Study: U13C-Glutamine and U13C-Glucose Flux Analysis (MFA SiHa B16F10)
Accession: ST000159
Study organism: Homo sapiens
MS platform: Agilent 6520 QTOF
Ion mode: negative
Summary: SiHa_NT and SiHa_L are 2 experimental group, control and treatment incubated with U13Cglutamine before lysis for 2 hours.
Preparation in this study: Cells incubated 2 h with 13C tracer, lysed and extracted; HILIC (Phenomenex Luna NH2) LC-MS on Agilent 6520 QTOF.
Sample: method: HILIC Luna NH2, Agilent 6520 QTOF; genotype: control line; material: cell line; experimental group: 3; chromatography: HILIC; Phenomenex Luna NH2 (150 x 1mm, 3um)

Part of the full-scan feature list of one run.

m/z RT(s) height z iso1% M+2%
261.073 956 6.6e3 1 18 -
147.030 956 4.1e3 1 19 -
193.030 957 4.5e3 - - -
263.080 957 4.0e3 1 20 -
115.051 958 1.3e4 - - -
112.042 959 5.1e3 1 15 17
272.002 961 5.6e3 - - -
351.970 962 7.6e3 1 7 -
487.009 962 5.7e3 - - -
349.979 962 4.4e3 - - -
698.045 962 3.9e3 - - -
210.029 963 6.0e4 - - -
96.970 963 1.4e4 - - -
654.081 963 1.3e4 - - -
311.976 963 1.0e4 - - -
327.996 963 8.5e3 - - -
465.028 963 7.1e3 1 16 -
517.112 963 5.0e3 1 24 -
421.064 964 5.1e4 1 12 3
232.011 964 4.0e4 1 7 -
78.960 964 1.7e4 - - -
192.019 964 1.1e4 - - -
632.099 964 9.9e3 1 21 -
120.981 964 9.5e3 - - -
444.057 964 4.0e3 - - -
676.063 965 9.1e3 - - -
117.018 965 8.8e3 - - -
253.993 965 5.1e3 - - -
865.117 965 4.4e3 1 25 10
502.988 965 4.2e3 - - -
481.010 965 4.1e3 1 17 16
443.046 966 3.1e4 - - -
459.021 966 4.9e3 - - -
692.035 966 4.1e3 - - -
289.995 967 1.0e4 - - -
288.003 967 5.7e3 - - -
343.974 967 5.4e3 1 16 24
236.988 968 5.7e3 - - -
247.985 968 5.6e3 - - -
135.021 970 1.2e4 - - -
134.018 972 6.6e3 - - -
133.014 973 3.2e4 - - -
136.025 973 1.2e4 - - -
115.004 973 8.0e3 - - -
307.082 973 5.5e3 - - -
613.131 975 1.6e4 - - -
137.027 976 4.0e3 - - -
634.075 978 7.6e3 - - -
633.071 979 4.3e3 - - -
606.074 980 7.6e4 - - -
628.055 980 1.7e4 1 23 14
613.117 980 1.5e4 - - -
612.093 981 3.4e4 - - -
302.533 981 8.1e3 2 22 -
644.030 981 5.8e3 1 28 26
636.083 982 6.6e3 - - -
607.077 983 1.6e4 1 57 -
598.065 983 6.4e3 - - -
650.043 983 5.9e3 - - -
305.544 983 4.0e3 - - -
593.049 984 2.7e4 1 14 9
609.037 984 1.1e4 - - -
617.111 984 6.7e3 - - -
285.032 984 5.1e3 - - -
573.073 985 1.0e4 - - -
577.087 985 7.0e3 - - -
569.068 985 4.1e3 - - -
425.080 986 2.8e4 1 19 -
615.068 986 6.1e3 - - -
565.047 987 1.9e4 - - -
587.029 987 4.3e3 1 24 16
631.009 987 4.2e3 - - -
333.091 987 3.9e3 1 21 -
571.068 988 1.3e5 1 13 -
614.103 988 2.8e4 - - -
570.064 988 1.4e4 - - -
578.090 988 7.6e3 1 43 -
568.059 988 7.2e3 - - -
447.062 988 5.7e3 1 25 -
619.117 988 5.5e3 - - -
576.084 989 3.1e4 - - -
611.090 989 1.8e4 - - -
329.972 989 6.7e3 1 16 -
574.078 989 4.7e3 - - -
427.079 989 4.2e3 - - -
251.994 989 3.9e3 - - -
174.016 990 1.9e4 - - -
216.980 990 9.9e3 1 14 -
575.080 990 6.6e3 - - -
566.051 990 4.3e3 1 53 -
528.062 990 3.9e3 - - -
523.046 993 4.7e3 1 20 22
252.913 995 1.4e4 - - -
174.940 995 9.2e3 - - -
274.893 995 4.5e3 - - -
216.910 996 6.6e3 - - -
134.916 996 5.7e3 - - -
96.962 996 5.6e3 - - -
118.942 997 1.3e4 - - -
404.043 997 5.4e3 1 25 -
265.042 998 9.9e3 - - -
288.950 1000 4.7e3 - - -
338.065 1002 4.7e3 - - -
263.006 1002 4.1e3 - - -
323.029 1004 2.5e4 1 14 -
328.049 1005 1.1e4 1 29 -
322.044 1005 7.8e3 - - -
292.889 1005 4.2e3 - - -
346.056 1009 3.6e4 1 15 4
351.072 1009 6.9e3 - - -
368.037 1011 5.5e3 1 17 -
232.923 1012 1.2e4 1 19 17
194.935 1024 6.2e3 - - -
634.128 1024 5.2e3 - - -
204.913 1026 5.1e3 - - -
671.082 1027 6.6e3 1 31 32
655.107 1027 4.7e3 - - -
611.144 1028 6.4e4 1 27 19
649.099 1028 1.3e4 1 29 27
633.126 1029 1.7e4 - - -
305.068 1029 1.3e4 2 32 -
307.079 1042 6.7e3 - - -
78.960 1042 5.8e3 - - -
252.922 1042 5.3e3 1 12 -
263.005 1042 4.1e3 - - -
234.912 1043 9.7e3 - - -
312.886 1043 4.6e3 - - -
174.947 1044 3.1e4 - - -
216.927 1044 7.5e3 - - -
352.857 1044 4.6e3 - - -
176.934 1045 5.6e3 - - -
198.919 1045 4.0e3 - - -
232.915 1047 8.5e3 - - -
274.882 1054 6.7e3 - - -
350.857 1056 7.2e3 - - -
272.882 1057 4.2e4 1 23 -
194.906 1058 1.5e5 - - -
176.896 1059 2.2e4 - - -
196.907 1059 1.4e4 - - -
192.905 1059 1.1e4 - - -
159.892 1059 4.7e3 - - -
116.929 1060 4.4e4 - - -
195.906 1060 2.4e4 - - -
310.990 1061 6.6e3 1 24 -
117.929 1061 5.1e3 - - -
362.050 1063 4.1e3 1 17 -
177.896 1064 4.0e3 - - -
270.885 1069 6.1e3 - - -
188.904 1077 4.5e3 - - -
248.972 1078 3.9e3 - - -
138.941 1080 5.3e3 - - -
204.913 1083 4.8e3 - - -
295.984 1094 5.1e3 - - -
191.020 1098 2.2e4 1 20 -
195.033 1098 7.5e3 - - -
194.030 1100 7.8e3 - - -
193.027 1101 1.6e4 - - -
196.036 1101 5.3e3 - - -
220.887 1112 7.5e3 - - -
402.011 1132 7.1e3 - - -
188.904 1133 5.8e3 - - -
236.863 1134 4.9e3 - - -
440.132 1136 9.3e3 - - -
408.011 1145 4.5e3 - - -
402.995 1147 1.2e4 - - -
426.022 1152 4.4e4 1 14 4
463.977 1154 1.1e4 - - -
431.038 1154 7.2e3 1 24 -
448.002 1154 6.1e3 - - -
248.870 1166 5.2e3 - - -
132.937 1170 9.9e3 - - -
210.914 1185 1.1e4 - - -
382.965 1186 5.5e3 - - -
345.009 1189 1.3e4 - - -
442.016 1201 3.9e3 - - -
114.927 1202 5.2e3 - - -
481.977 1220 1.2e4 - - -
519.933 1221 5.1e3 - - -
196.907 1221 3.9e3 - - -
520.918 1226 8.2e3 1 20 -
504.941 1226 5.0e3 - - -
482.961 1228 2.1e4 1 15 -
487.977 1229 7.2e3 1 31 -
402.995 1230 7.4e3 - - -
195.907 1230 4.6e3 - - -
565.925 1236 7.2e3 - - -
505.988 1237 5.6e4 1 14 -
543.944 1237 2.1e4 1 15 14
511.004 1237 9.4e3 1 20 7
426.022 1238 1.6e4 1 17 5
527.965 1239 1.3e4 1 22 12
581.899 1239 5.8e3 - - -
346.055 1241 6.1e3 - - -
548.958 1241 3.9e3 - - -
134.047 1243 4.0e3 - - -
196.906 1280 4.0e3 - - -
270.881 1282 8.5e3 - - -
521.983 1289 5.3e3 - - -
306.076 1330 2.1e4 - - -
119.036 1367 7.1e4 1 7 -
805.986 1367 4.5e4 1 18 -
1040.040 1367 2.6e4 1 26 -
980.018 1368 3.9e5 1 21 4
955.973 1368 3.9e4 1 17 33
966.001 1368 1.6e4 1 58 11
705.992 1368 6.4e3 - - -
983.003 1368 5.8e3 - - -
996.011 1368 4.8e3 1 26 -
999.920 1368 4.7e3 1 22 93
880.022 1368 4.6e3 - - -
980.016 1406 1.9e5 1 22 4
119.036 1406 3.1e4 1 11 -
805.984 1406 2.4e4 1 18 -
1040.038 1406 1.0e4 1 29 -
966.000 1406 4.5e3 - - -
194.936 1423 8.5e3 - - -
194.907 1425 1.4e4 - - -
579.816 1435 4.8e3 - - -
980.018 1439 2.0e5 1 21 -
119.036 1439 3.0e4 1 7 -
805.987 1439 2.3e4 1 16 -
1040.038 1439 1.0e4 1 26 -
966.003 1439 5.6e3 1 77 -
439.876 1440 4.7e3 - - -
194.912 1441 1.4e4 - - -
194.907 1451 1.3e4 - - -
440.872 1451 9.2e3 - - -
194.936 1454 9.2e3 - - -
519.849 1459 4.7e3 - - -
312.897 1459 4.1e3 - - -
980.016 1465 2.8e5 1 20 4
119.035 1465 4.4e4 - - -
805.983 1465 3.3e4 1 16 -
1040.036 1465 1.4e4 1 29 -
965.999 1465 7.8e3 1 69 -
705.989 1465 5.2e3 - - -
413.861 1468 4.1e3 - - -
517.851 1470 5.5e3 - - -
458.830 1470 4.4e3 - - -
272.884 1471 6.0e3 - - -
338.897 1482 1.4e4 - - -
257.925 1483 4.5e3 - - -
258.921 1489 1.6e4 - - -
119.036 1490 2.4e4 - - -
1040.038 1490 7.1e3 1 26 -
656.792 1491 4.5e3 - - -
577.819 1497 4.7e3 - - -
413.857 1500 4.0e3 - - -
500.839 1503 5.9e3 - - -
270.882 1504 4.8e3 - - -
578.816 1505 1.0e4 - - -
457.832 1518 5.3e3 - - -
413.859 1522 4.4e3 - - -
533.812 1528 4.4e3 - - -
473.845 1542 9.7e3 - - -
456.832 1545 1.4e4 - - -
474.842 1556 4.0e4 - - -
318.888 1557 5.5e3 - - -
413.860 1557 3.9e3 - - -
552.818 1563 6.2e3 - - -
476.840 1567 1.2e4 - - -
455.835 1577 3.9e3 - - -
638.783 1579 4.0e3 - - -
594.776 1582 4.6e3 - - -
475.842 1583 1.5e4 - - -
534.809 1586 1.7e4 1 43 -
413.858 1587 4.0e3 - - -
415.874 1589 4.8e3 - - -
536.807 1590 5.9e3 - - -
396.865 1595 5.6e4 - - -
196.907 1595 3.9e3 - - -
518.849 1597 1.1e4 - - -
336.899 1598 8.0e4 - - -
397.865 1598 1.8e4 - - -
337.898 1601 1.9e4 - - -
395.868 1601 1.4e4 - - -
398.863 1601 1.3e4 - - -
335.902 1602 2.0e4 - - -
173.958 1602 1.7e4 - - -
414.874 1602 1.4e4 - - -
194.907 1602 1.0e4 1 17 -
412.825 1607 1.1e4 - - -
430.834 1609 7.1e3 - - -
214.913 1610 4.3e3 1 16 19
172.958 1611 1.5e5 - - -
352.858 1612 1.4e4 1 29 26
274.881 1612 9.6e3 1 23 23
154.947 1613 1.0e5 - - -
292.891 1613 5.3e4 - - -
136.937 1613 2.4e4 - - -
294.889 1613 9.2e3 - - -
156.946 1613 8.7e3 - - -
490.801 1613 4.4e3 1 48 36
310.902 1614 2.2e4 1 21 20
370.868 1614 1.8e4 1 25 27
293.891 1614 1.1e4 - - -
233.924 1614 8.6e3 - - -
234.922 1616 6.7e3 - - -
232.925 1617 5.1e4 - - -
155.947 1618 1.1e4 - - -
980.016 1624 2.7e5 1 21 4
119.036 1624 4.4e4 1 6 -
805.984 1624 3.3e4 1 16 -
1040.038 1624 1.9e4 1 27 -
965.999 1624 1.3e4 1 50 -
705.991 1624 4.9e3 - - -
983.001 1624 3.9e3 - - -
235.182 1635 1.2e4 - - -
290.059 1636 4.6e3 - - -
271.101 1637 4.8e4 1 19 -
289.058 1637 2.2e4 1 21 12
194.919 1637 4.7e3 - - -
433.294 1637 4.1e3 - - -
248.972 1637 3.9e3 - - -
211.080 1638 4.5e4 1 18 5
59.016 1638 2.9e4 1 4 -
93.036 1638 2.2e4 1 7 -
439.114 1643 4.5e3 1 26 -
265.149 1644 7.0e4 1 14 6
227.202 1644 1.1e4 1 17 -
255.233 1648 5.0e3 - - -
285.099 1649 3.0e4 1 25 10
345.116 1650 7.4e3 - - -
283.265 1658 5.2e3 - - -
519.110 1661 4.0e3 1 41 57
194.906 1664 5.4e3 1 22 -
359.118 1667 6.4e3 1 33 19
543.100 1668 9.1e3 1 41 -
405.156 1669 1.7e5 1 31 12
465.169 1669 3.5e4 1 34 14
441.133 1670 3.8e4 1 32 48
263.006 1682 9.1e3 - - -
479.175 1693 7.9e3 - - -
474.842 1704 5.6e3 - - -
409.244 1721 5.2e3 - - -
331.267 1722 2.7e4 1 28 8
391.289 1722 2.7e4 1 28 -
599.232 1724 2.1e4 - - -
635.208 1724 1.1e4 - - -
601.233 1725 4.9e3 1 32 -
636.211 1727 5.1e3 - - -
600.234 1728 1.0e4 - - -
637.207 1728 5.9e3 1 40 -
1040.040 1730 1.6e4 1 30 -
966.002 1730 1.4e4 - - -
982.999 1730 4.5e3 - - -
248.975 1760 4.5e3 - - -
885.549 1762 4.9e3 1 57 -
390.311 1779 5.9e3 - - -
773.534 1779 4.0e3 - - -
329.288 1782 6.9e3 - - -
389.309 1783 2.0e4 - - -
744.554 1802 2.3e4 1 48 -
210.926 1829 3.9e3 - - -
417.073 1849 8.4e3 1 27 -
263.008 1866 4.5e3 - - -
847.625 1877 4.9e3 - - -
846.621 1882 8.7e3 - - -
848.606 1884 9.5e3 1 51 -
728.558 1929 7.6e3 - - -
